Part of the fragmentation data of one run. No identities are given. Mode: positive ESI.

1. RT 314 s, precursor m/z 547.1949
145.1044 [2]
151.9788 [2]
197.1001 [2]
217.0103 [2]
233.0748 [12]
261.1059 [4]
279.1593 [2]
308.9380 [2]
325.1089 [2]
337.1044 [100]
338.1104 [13]
339.1117 [3]
363.4319 [2]
365.1702 [2]
390.9618 [2]
477.1839 [2]
489.2920 [2]
545.3468 [5]

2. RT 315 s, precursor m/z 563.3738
158.0783 [3]
189.1391 [3]
223.0801 [3]
247.0821 [3]
249.1464 [2]
261.1044 [4]
325.2028 [4]
337.1031 [24]
351.0863 [2]
365.1281 [5]
366.1339 [4]
379.2677 [3]
432.2983 [3]
437.2173 [3]
439.1335 [2]
447.2813 [2]
458.0069 [3]
467.1007 [2]
480.1411 [3]
504.3152 [3]
561.3454 [4]
563.3763 [100]

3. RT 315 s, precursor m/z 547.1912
233.0776 [11]
234.0841 [3]
337.1018 [100]
337.1995 [2]
338.1054 [22]

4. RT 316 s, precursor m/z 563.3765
117.0747 [2]
123.0424 [3]
125.0977 [3]
131.0771 [3]
155.0817 [4]
170.0824 [3]
176.1579 [3]
183.0966 [2]
197.0155 [3]
237.1042 [5]
251.1126 [3]
295.1429 [4]
301.0945 [4]
337.1040 [19]
338.1071 [7]
366.1419 [3]
367.1670 [4]
377.2109 [3]
405.1244 [2]
449.2776 [4]
480.1496 [3]
563.3776 [100]

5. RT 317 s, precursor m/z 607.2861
255.1128 [5]
267.1528 [5]
281.1772 [4]
291.1559 [7]
291.1860 [4]
293.1388 [4]
309.1432 [5]
335.1837 [5]
337.1030 [100]
338.1037 [23]
339.1010 [5]
343.1560 [5]
344.0183 [6]
365.1322 [31]
365.2283 [5]
366.1368 [34]
367.1371 [6]
387.2171 [5]
396.2046 [5]
403.2247 [5]
419.1902 [4]
470.4676 [4]

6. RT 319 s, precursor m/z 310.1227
96.9510 [10]
98.9832 [11]
100.0189 [23]
107.0514 [16]
107.0912 [12]
111.0459 [9]
116.0152 [62]
118.0315 [39]
133.0991 [9]
149.0982 [9]
164.9868 [9]
165.0218 [11]
166.9572 [100]
171.8722 [12]
199.0468 [9]
202.0168 [9]
215.0191 [21]
224.9491 [10]
257.0651 [11]
259.1410 [10]
272.9052 [11]
273.1176 [9]

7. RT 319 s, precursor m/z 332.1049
95.0838 [3]
105.0334 [76]
106.0354 [3]
107.0973 [3]
110.1033 [3]
115.0500 [3]
129.0447 [3]
130.0766 [3]
135.0786 [3]
141.0393 [3]
145.0991 [3]
149.0596 [100]
149.1035 [3]
150.0632 [14]
152.0145 [3]
159.0786 [3]
172.9465 [3]
173.1355 [3]
191.1479 [3]
201.0853 [3]
215.0212 [3]
217.0213 [3]

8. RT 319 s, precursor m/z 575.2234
143.0881 [4]
143.1097 [3]
201.1236 [2]
233.0828 [2]
259.0924 [4]
261.1098 [51]
262.1110 [8]
263.1617 [3]
267.1548 [3]
337.1006 [100]
338.1064 [13]
339.1100 [4]
365.1358 [41]
366.1360 [7]
367.1454 [2]

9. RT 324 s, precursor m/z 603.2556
107.0501 [5]
111.0426 [5]
175.0419 [5]
177.0919 [4]
201.1243 [5]
261.1085 [33]
261.1448 [6]
262.1149 [10]
263.1637 [5]
289.1425 [6]
334.9654 [3]
337.1114 [11]
341.2311 [5]
353.2047 [4]
365.1340 [100]
366.1403 [10]
409.0475 [4]
414.7937 [4]
503.2243 [4]
511.0848 [4]
537.3858 [4]
601.3619 [5]

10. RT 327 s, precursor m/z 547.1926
174.1123 [2]
199.0004 [2]
210.1014 [2]
217.0432 [2]
233.0762 [12]
234.0760 [2]
257.0675 [2]
261.1075 [2]
277.1770 [10]
287.2018 [3]
305.1068 [3]
307.1479 [3]
325.1615 [3]
335.1841 [2]
337.1032 [100]
338.1060 [18]
339.1176 [3]
365.1325 [2]
401.0425 [2]
431.6933 [2]
463.7531 [2]

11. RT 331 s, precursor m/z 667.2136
337.1031 [45]
338.1077 [8]
353.0979 [100]
354.1009 [17]
609.2512 [4]

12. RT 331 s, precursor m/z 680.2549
337.1039 [24]
338.1070 [5]
353.0986 [100]
354.1029 [12]
365.1342 [55]
366.1385 [12]

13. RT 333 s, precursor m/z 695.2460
93.0714 [2]
124.0912 [2]
223.0831 [2]
337.1040 [6]
353.0278 [2]
353.0990 [71]
354.0981 [12]
355.0964 [3]
365.1356 [100]
366.1362 [18]
367.1459 [4]
383.1497 [2]
588.3137 [2]
693.4212 [2]

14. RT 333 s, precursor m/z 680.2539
337.1030 [50]
338.1052 [9]
353.0973 [60]
354.1028 [6]
365.1345 [100]
366.1389 [18]

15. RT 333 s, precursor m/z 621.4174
127.1147 [2]
155.1045 [4]
177.1381 [2]
185.0847 [2]
250.0822 [2]
277.1783 [3]
279.1959 [3]
289.1297 [3]
307.0098 [2]
321.2011 [2]
337.1017 [16]
338.0871 [3]
353.1011 [17]
354.0969 [8]
359.0957 [3]
365.1355 [6]
415.0795 [3]
415.2758 [2]
527.0184 [3]
540.0212 [4]
561.3359 [3]
621.4174 [100]

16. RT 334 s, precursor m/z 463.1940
107.0835 [15]
119.0860 [9]
133.0634 [11]
149.0573 [24]
173.0993 [9]
178.9985 [8]
179.1484 [10]
187.1142 [9]
201.0862 [8]
234.1444 [10]
255.0787 [9]
261.1065 [9]
265.0934 [9]
270.0435 [8]
323.2189 [14]
329.1181 [9]
347.1140 [18]
368.1302 [8]
420.9813 [9]
433.2684 [10]
445.2212 [8]
463.1919 [100]

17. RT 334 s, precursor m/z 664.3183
83.0522 [3]
149.0578 [3]
163.0336 [3]
169.1012 [4]
183.1000 [3]
185.1340 [4]
227.1404 [14]
287.1619 [4]
305.1814 [3]
319.7841 [4]
321.2021 [6]
337.1026 [58]
338.1031 [11]
349.1990 [5]
351.1790 [3]
352.2148 [4]
353.0975 [100]
354.1077 [13]
365.1363 [5]
366.1339 [3]
521.1914 [3]
604.8809 [3]

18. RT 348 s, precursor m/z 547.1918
91.0523 [2]
125.0960 [3]
133.0922 [2]
147.1188 [2]
149.1326 [3]
175.0754 [2]
182.0650 [3]
203.1143 [2]
206.0644 [3]
217.1607 [2]
233.0759 [14]
247.1671 [3]
261.1061 [2]
291.1985 [2]
293.2152 [2]
321.2056 [2]
337.1042 [100]
338.1083 [23]
339.1185 [4]
445.2382 [2]
456.7579 [2]
545.3596 [3]

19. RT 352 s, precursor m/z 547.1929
193.0803 [3]
203.1140 [2]
233.0780 [18]
261.1078 [3]
276.1708 [2]
334.1697 [2]
335.0905 [6]
337.1031 [100]
338.1057 [20]
339.1060 [4]
343.8403 [2]
346.2315 [3]
349.2292 [3]
391.1710 [3]
427.2581 [3]
453.9513 [3]
487.9126 [2]
545.3430 [4]

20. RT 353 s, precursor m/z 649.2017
149.0601 [4]
335.0884 [11]
337.1037 [100]
338.1085 [15]
339.1104 [2]

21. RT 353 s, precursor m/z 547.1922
173.0693 [2]
233.0795 [19]
234.0776 [2]
261.1081 [2]
266.0953 [2]
317.1812 [2]
335.0869 [4]
335.1748 [3]
337.1024 [100]
338.1068 [24]
339.1016 [2]
401.1241 [2]
412.0178 [2]
455.3456 [3]
545.3549 [5]

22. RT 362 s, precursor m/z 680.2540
337.1038 [57]
338.1077 [13]
339.1075 [3]
365.1342 [100]
366.1375 [24]

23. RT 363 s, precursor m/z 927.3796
95.0483 [6]
121.0649 [7]
217.1223 [9]
222.1290 [8]
261.1081 [8]
310.1700 [7]
324.2011 [7]
337.1057 [26]
338.1060 [9]
365.1331 [7]
472.7825 [7]
550.2888 [7]
613.2799 [7]
685.4274 [7]
789.7877 [6]
807.3322 [9]
867.3937 [8]
868.3600 [12]
923.0163 [41]
924.0115 [22]
924.4827 [7]
927.3815 [100]

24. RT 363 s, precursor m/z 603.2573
149.0609 [14]
199.0901 [7]
217.0384 [6]
261.1107 [28]
263.8545 [6]
289.1106 [16]
291.1974 [8]
296.0892 [5]
306.9288 [8]
311.1659 [5]
323.1728 [7]
337.1032 [20]
349.2316 [6]
359.2191 [6]
365.1346 [100]
366.1381 [17]
377.2015 [5]
390.1687 [6]
397.2157 [13]
401.2198 [6]
472.6825 [8]
583.3209 [8]

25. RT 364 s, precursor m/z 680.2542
217.0480 [2]
335.2186 [2]
337.1027 [55]
337.2391 [3]
338.1057 [13]
365.0989 [20]
365.1341 [100]
366.1017 [6]
366.1366 [28]
367.1394 [4]

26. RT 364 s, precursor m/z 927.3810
121.1037 [4]
191.1019 [5]
213.1163 [4]
218.1136 [4]
261.1125 [4]
277.1498 [4]
337.1149 [5]
338.1035 [9]
365.0944 [5]
440.2199 [4]
465.0423 [4]
465.0882 [4]
497.1465 [4]
630.9908 [4]
721.8060 [4]
727.2452 [5]
867.3654 [10]
868.3566 [8]
922.0026 [4]
923.0148 [32]
924.0179 [13]
927.3818 [100]

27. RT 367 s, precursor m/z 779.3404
109.0269 [4]
129.0681 [5]
147.0815 [5]
177.1081 [4]
188.1119 [6]
193.1084 [4]
247.1301 [4]
270.1532 [4]
279.1756 [4]
348.9772 [4]
365.1302 [13]
413.1741 [5]
437.1919 [100]
438.1966 [23]
493.9550 [5]
501.2434 [4]
541.3151 [5]
555.5222 [5]
714.3041 [4]
721.2968 [5]
776.9822 [5]
777.3553 [4]

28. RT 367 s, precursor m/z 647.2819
149.0580 [10]
333.2046 [2]
335.2180 [4]
337.1036 [100]
337.1678 [2]
338.1009 [3]
365.1320 [3]
437.1905 [28]
438.1982 [6]

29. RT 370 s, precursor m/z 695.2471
335.2177 [3]
337.1029 [29]
338.1016 [4]
381.1294 [100]
382.1326 [22]
383.1320 [5]

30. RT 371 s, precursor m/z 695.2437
335.2187 [3]
337.1072 [17]
338.1078 [6]
381.1303 [100]
382.1330 [25]
383.1342 [5]

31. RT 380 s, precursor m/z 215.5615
77.0386 [13]
100.9933 [6]
105.0340 [100]
115.9787 [5]
129.0659 [4]
139.0052 [5]
160.9919 [27]
161.0512 [5]
162.9682 [7]
173.0267 [7]
176.0930 [8]
178.9304 [4]
179.0012 [70]
180.1206 [5]
184.0009 [11]
197.0137 [61]
197.0475 [4]
198.0132 [10]
202.0119 [20]
203.0152 [5]
206.0235 [5]
208.9676 [6]

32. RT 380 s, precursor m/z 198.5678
101.0232 [15]
103.0229 [6]
105.0339 [100]
106.0377 [10]
119.0345 [8]
121.0323 [5]
132.0049 [5]
137.0425 [6]
143.0025 [6]
146.0176 [5]
152.9601 [6]
162.0612 [4]
163.0210 [25]
164.0271 [5]
179.0005 [10]
181.0344 [39]
181.0914 [4]
182.0341 [16]
182.0679 [6]
183.0375 [8]
193.0617 [4]
197.0074 [6]

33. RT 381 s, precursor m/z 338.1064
105.0333 [76]
105.0739 [17]
108.0436 [22]
110.9533 [20]
149.0599 [69]
150.0632 [31]
160.9887 [17]
182.9948 [37]
186.1388 [22]
186.9874 [16]
197.0068 [42]
198.0621 [17]
200.1986 [17]
201.0064 [18]
206.0022 [31]
207.0171 [21]
209.0090 [16]
217.0155 [40]
219.0147 [85]
237.0265 [25]
261.1702 [22]
338.1077 [100]

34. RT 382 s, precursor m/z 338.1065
92.0615 [14]
105.0335 [100]
105.0512 [35]
106.0392 [49]
107.0920 [28]
131.0620 [20]
136.9693 [16]
146.0723 [15]
148.1098 [15]
149.0600 [28]
149.1300 [17]
150.0643 [30]
154.9797 [16]
165.0079 [15]
200.9998 [18]
217.0216 [14]
219.0128 [36]
327.2115 [24]
338.1115 [72]

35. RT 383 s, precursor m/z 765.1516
337.1007 [3]
371.0782 [3]
451.0363 [30]
452.0419 [6]
453.0294 [2]
469.0465 [100]
470.0480 [20]
471.0474 [7]

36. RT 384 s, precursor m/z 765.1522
337.1049 [6]
371.0844 [3]
451.0342 [35]
452.0386 [9]
453.0347 [3]
469.0456 [100]
470.0505 [20]
471.0475 [8]
669.3299 [2]

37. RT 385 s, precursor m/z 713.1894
149.0648 [3]
267.0516 [2]
285.0663 [3]
337.1019 [4]
371.0793 [8]
389.0927 [8]
399.0737 [100]
400.0777 [24]
401.0819 [4]
402.0578 [2]
411.0588 [5]
417.0844 [71]
418.0849 [13]
420.0698 [5]

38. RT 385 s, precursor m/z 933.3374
104.1093 [2]
141.0659 [2]
333.2026 [3]
337.1056 [4]
443.3524 [2]
463.6844 [2]
469.0479 [4]
482.3548 [2]
555.2466 [2]
558.3422 [2]
569.6074 [3]
606.0649 [2]
617.2376 [4]
618.2437 [3]
619.2211 [100]
620.2295 [25]
621.2272 [11]
621.3842 [2]
635.2486 [2]
637.2254 [14]
638.2305 [6]
669.3363 [3]

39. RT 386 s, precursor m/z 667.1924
149.0591 [5]
334.0949 [3]
337.1032 [100]
338.1082 [19]
351.1192 [21]
351.2039 [5]
352.1226 [3]
353.0008 [3]
353.0764 [83]
353.1934 [3]
353.2296 [3]
354.0774 [15]
355.0770 [4]
355.1066 [3]
355.2173 [3]
355.2799 [5]
373.2250 [23]
374.2327 [4]
387.1603 [2]
391.2389 [13]
399.0693 [3]
665.4365 [12]

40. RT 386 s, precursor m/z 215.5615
77.0409 [5]
105.0342 [100]
106.0380 [10]
117.9870 [3]
139.1120 [4]
147.9806 [5]
150.0624 [3]
160.9911 [25]
161.0613 [4]
164.0082 [4]
165.9900 [4]
166.0083 [4]
167.0018 [4]
178.9999 [50]
184.0018 [17]
187.1573 [5]
197.0125 [82]
197.9816 [5]
198.0113 [10]
199.0564 [4]
202.0158 [24]
204.0474 [3]

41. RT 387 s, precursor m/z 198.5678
77.0350 [6]
95.0218 [9]
101.0204 [5]
105.0337 [100]
106.0363 [7]
119.0341 [7]
121.0351 [6]
137.0476 [9]
138.0495 [8]
145.0128 [11]
163.0221 [23]
165.0278 [7]
166.9941 [5]
175.0163 [7]
178.9991 [7]
181.0328 [67]
182.0356 [11]
183.0358 [11]
185.0034 [6]

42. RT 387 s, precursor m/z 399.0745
86.0574 [11]
105.0324 [57]
107.0843 [7]
145.1040 [16]
149.0620 [43]
150.0636 [9]
159.1145 [8]
160.9846 [8]
163.1104 [9]
167.1203 [11]
179.0026 [11]
197.0068 [17]
202.0203 [9]
215.0225 [100]
216.0268 [12]
241.0345 [7]
249.0369 [8]
267.0504 [14]
285.0649 [18]
295.1651 [8]
371.0905 [8]
399.0714 [29]

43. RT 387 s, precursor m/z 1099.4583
233.1569 [8]
337.1059 [32]
338.1056 [7]
469.0619 [7]
471.1326 [6]
473.0133 [21]
489.1303 [6]
491.0283 [57]
492.0347 [14]
493.0254 [7]
568.0659 [6]
721.9976 [7]
785.2175 [9]
787.1365 [13]
788.1375 [6]
803.2059 [6]
831.1780 [6]
877.4396 [6]
932.4378 [6]
958.4335 [7]
1097.4377 [7]
1099.4534 [100]

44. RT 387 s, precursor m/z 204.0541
105.0341 [97]
105.0626 [6]
117.0014 [12]
118.9785 [9]
122.1008 [9]
129.0734 [6]
154.0773 [10]
160.9881 [37]
164.0343 [6]
165.9983 [13]
173.0143 [5]
176.0246 [8]
179.0016 [63]
181.0338 [7]
184.0054 [13]
191.0251 [6]
197.0101 [100]
198.0083 [6]
199.0412 [9]
202.0160 [33]

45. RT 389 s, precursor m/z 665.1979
149.0581 [8]
150.0628 [2]
334.0959 [2]
337.1027 [100]
338.1068 [17]
339.1086 [5]
349.1701 [3]
349.1957 [2]
349.2304 [2]
351.0863 [3]
351.1391 [3]
353.0773 [23]
354.0847 [4]
355.0987 [3]
355.2148 [3]
357.1052 [2]
373.2260 [8]
391.2409 [4]

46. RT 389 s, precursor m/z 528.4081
89.0579 [11]
89.0782 [12]
109.1052 [23]
133.0850 [34]
149.0594 [52]
167.1095 [11]
197.1109 [11]
225.0587 [13]
235.1502 [11]
239.1456 [10]
245.0683 [12]
265.1370 [13]
301.1067 [11]
305.0976 [16]
319.1040 [18]
337.1117 [14]
355.0966 [14]
371.0752 [17]
484.1303 [10]
525.1703 [100]
526.1708 [75]
526.2203 [11]

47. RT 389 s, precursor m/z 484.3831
105.0336 [43]
106.0375 [3]
149.0593 [100]
150.0622 [6]
199.0443 [4]
225.0608 [7]
269.0836 [3]
303.0689 [8]
305.0675 [2]
311.0754 [3]
326.1062 [20]
327.1073 [10]
329.0862 [13]
330.0898 [7]
331.0874 [3]
355.1014 [25]
356.1025 [8]
357.1072 [3]
459.1281 [45]
460.1311 [17]
461.1310 [10]
477.1432 [2]

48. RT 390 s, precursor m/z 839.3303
247.1234 [8]
257.1588 [12]
337.1045 [23]
364.1414 [10]
389.0922 [10]
417.0804 [10]
435.0592 [14]
442.2507 [8]
501.1052 [8]
505.2935 [8]
510.2711 [12]
515.3799 [8]
520.3250 [8]
522.2229 [8]
524.2702 [8]
525.2145 [100]
526.2138 [48]
543.2258 [46]
544.2187 [8]
547.0321 [8]
547.2170 [11]
556.1961 [8]

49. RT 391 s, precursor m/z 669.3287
243.0912 [3]
337.1012 [34]
338.1031 [7]
353.0753 [44]
353.1934 [4]
354.0786 [7]
355.0765 [4]
355.2143 [35]
356.2206 [4]
357.1861 [6]
369.1915 [4]
371.2067 [6]
373.1850 [5]
373.2253 [100]
374.2289 [18]
375.2308 [6]
391.2365 [46]
392.2369 [9]
399.0713 [6]
665.4387 [3]
666.4491 [6]
669.3260 [24]

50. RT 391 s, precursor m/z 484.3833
105.0335 [48]
133.0845 [5]
149.0593 [100]
150.0605 [10]
199.0493 [5]
225.0599 [12]
269.0800 [7]
285.0657 [5]
303.0720 [5]
311.0698 [6]
326.1053 [27]
327.1065 [9]
329.0862 [11]
330.0921 [7]
334.0942 [6]
355.1005 [37]
356.1101 [8]
357.0957 [6]
459.1259 [43]
460.1325 [20]
461.1255 [16]
477.1379 [7]

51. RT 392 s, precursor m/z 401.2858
85.0928 [2]
95.0893 [2]
105.0325 [7]
105.0660 [2]
125.0594 [2]
149.0592 [8]
160.9895 [5]
179.0040 [5]
184.9891 [2]
197.0089 [5]
203.1431 [2]
206.1015 [3]
208.0662 [2]
215.0229 [12]
229.0541 [2]
242.0400 [2]
297.1414 [2]
358.2437 [3]
359.2536 [3]
373.2258 [3]
391.2352 [3]
401.2841 [100]

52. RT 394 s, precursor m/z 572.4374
133.0861 [5]
145.0596 [3]
149.0655 [3]
177.1116 [4]
233.0789 [5]
233.1845 [3]
238.2190 [3]
249.0167 [3]
259.0921 [5]
261.1075 [43]
313.2795 [4]
321.0408 [4]
337.1044 [100]
338.1021 [8]
353.0989 [3]
365.1356 [13]
391.6737 [3]
401.1984 [3]
441.0959 [3]
467.2577 [3]
539.3211 [3]
555.4097 [5]

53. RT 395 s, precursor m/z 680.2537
233.0768 [10]
337.1043 [55]
338.1080 [14]
339.1060 [2]
353.0977 [11]
365.1347 [100]
366.1382 [23]
367.1378 [2]

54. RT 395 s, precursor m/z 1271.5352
269.2093 [5]
313.2443 [4]
337.1042 [33]
338.1051 [6]
349.2007 [6]
365.1391 [4]
366.1283 [4]
367.2024 [4]
385.0350 [4]
501.3470 [4]
539.6321 [4]
645.2833 [4]
650.3596 [4]
658.3279 [5]
928.5337 [4]
958.1748 [4]
1087.0854 [5]
1131.4777 [5]
1213.5328 [4]
1268.0093 [4]
1269.5663 [6]
1271.5277 [100]

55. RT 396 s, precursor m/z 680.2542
337.1036 [42]
338.1078 [9]
339.1104 [2]
365.1345 [100]
366.1384 [15]
367.1403 [3]
677.3715 [4]

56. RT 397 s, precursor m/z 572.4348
83.0528 [4]
133.0851 [8]
143.1108 [4]
145.0995 [5]
149.0602 [10]
161.0994 [4]
177.1114 [10]
184.0723 [12]
185.0776 [5]
190.0590 [4]
233.1899 [4]
259.0947 [4]
261.1072 [34]
303.1833 [4]
321.1130 [4]
337.1064 [100]
338.1078 [22]
339.1090 [6]
339.2505 [8]
362.3553 [4]
365.1364 [12]
366.1324 [7]

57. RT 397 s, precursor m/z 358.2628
81.0707 [4]
105.0338 [100]
105.0682 [4]
123.0159 [4]
133.1091 [6]
142.1542 [4]
149.0636 [6]
149.1335 [4]
163.0755 [34]
167.9693 [4]
184.0877 [4]
187.0104 [5]
193.0018 [4]
193.0881 [4]
195.0388 [4]
197.0274 [4]
205.0190 [16]
249.0661 [5]
259.0286 [7]
275.0553 [4]
331.1723 [4]
358.2626 [10]

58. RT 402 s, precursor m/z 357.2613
105.0328 [100]
107.0862 [9]
145.1029 [6]
149.0581 [21]
163.0740 [34]
165.0551 [8]
177.0895 [25]
181.0015 [6]
202.1653 [6]
203.1323 [7]
205.0218 [14]
219.1077 [9]
234.1469 [8]
239.0781 [10]
240.8815 [7]
265.0934 [6]
265.2090 [6]
282.2802 [7]
283.0272 [7]
288.0927 [7]
344.9409 [8]
357.2593 [43]

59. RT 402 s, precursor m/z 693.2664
133.0853 [7]
163.0749 [3]
337.1037 [4]
351.1196 [58]
352.1204 [9]
365.1350 [100]
366.1411 [19]

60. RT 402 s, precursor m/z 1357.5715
181.1560 [6]
193.1058 [6]
233.0782 [10]
337.0755 [6]
337.1051 [11]
338.1120 [8]
338.2737 [6]
351.1201 [9]
352.1281 [7]
365.1365 [8]
409.1359 [5]
455.2442 [4]
488.2984 [5]
617.3339 [5]
679.4043 [5]
728.4273 [6]
855.3959 [8]
916.4479 [6]
1063.6370 [5]
1317.7090 [5]
1352.5972 [7]
1357.5701 [100]

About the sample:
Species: Homo sapiens
MS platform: maXis
Study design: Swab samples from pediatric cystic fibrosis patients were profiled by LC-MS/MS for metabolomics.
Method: maXis LC-MS/MS
Clinical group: pediatric cystic fibrosis
Project: Pediatric CF samples
Keywords: Cystic fibrosis, pediatric
Accession: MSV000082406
